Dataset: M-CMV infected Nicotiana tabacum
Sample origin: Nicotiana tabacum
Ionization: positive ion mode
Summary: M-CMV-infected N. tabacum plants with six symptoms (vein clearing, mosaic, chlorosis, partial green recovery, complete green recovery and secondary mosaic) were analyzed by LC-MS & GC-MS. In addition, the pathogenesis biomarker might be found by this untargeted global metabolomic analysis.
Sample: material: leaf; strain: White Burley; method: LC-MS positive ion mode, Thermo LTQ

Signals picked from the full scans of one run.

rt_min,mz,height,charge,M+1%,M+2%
0.64,777.7,2.5e4,-,-,-
0.64,686.8,2.5e4,-,-,-
0.64,912.6,2.5e4,-,-,-
0.64,676.7,2.4e4,-,-,-
0.64,833.5,2.4e4,-,-,-
0.64,684.8,2.4e4,-,-,-
0.64,996.9,2.3e4,-,-,-
0.64,622.8,2.3e4,-,-,-
0.64,296.2,2.3e4,-,-,-
0.64,708.8,2.3e4,-,-,-
0.64,868.5,2.2e4,-,-,-
0.64,680.5,2.2e4,-,-,-
0.64,954.2,2.2e4,-,-,-
0.64,910.3,2.1e4,-,-,-
0.64,501.8,2.1e4,-,-,-
0.64,624.4,2.0e4,-,-,-
0.64,864.4,2.0e4,-,-,-
0.64,600.9,1.9e4,-,-,-
0.64,580.6,1.9e4,-,-,-
0.64,815.5,1.9e4,-,-,-
0.64,992.5,1.9e4,-,-,-
0.64,748.5,1.8e4,-,-,-
0.64,856.1,1.8e4,1,61,-
0.64,516.8,1.8e4,-,-,-
0.64,749.4,1.8e4,-,-,-
0.64,860.5,1.7e4,-,-,-
0.64,558.9,1.7e4,-,-,-
0.64,791.6,1.7e4,-,-,-
0.64,698.6,1.7e4,-,-,-
0.64,951.4,1.7e4,-,-,-
0.64,991.4,1.7e4,1,93,-
0.64,782.3,1.7e4,-,-,-
0.64,591.8,1.7e4,-,-,-
0.64,943.6,1.6e4,1,87,-
0.64,846.0,1.4e4,-,-,-
0.64,872.4,1.3e4,-,-,-
0.64,931.8,1.3e4,-,-,-
0.64,495.2,1.2e4,-,-,-
0.64,852.6,1.2e4,-,-,-
0.64,529.9,1.1e4,-,-,-
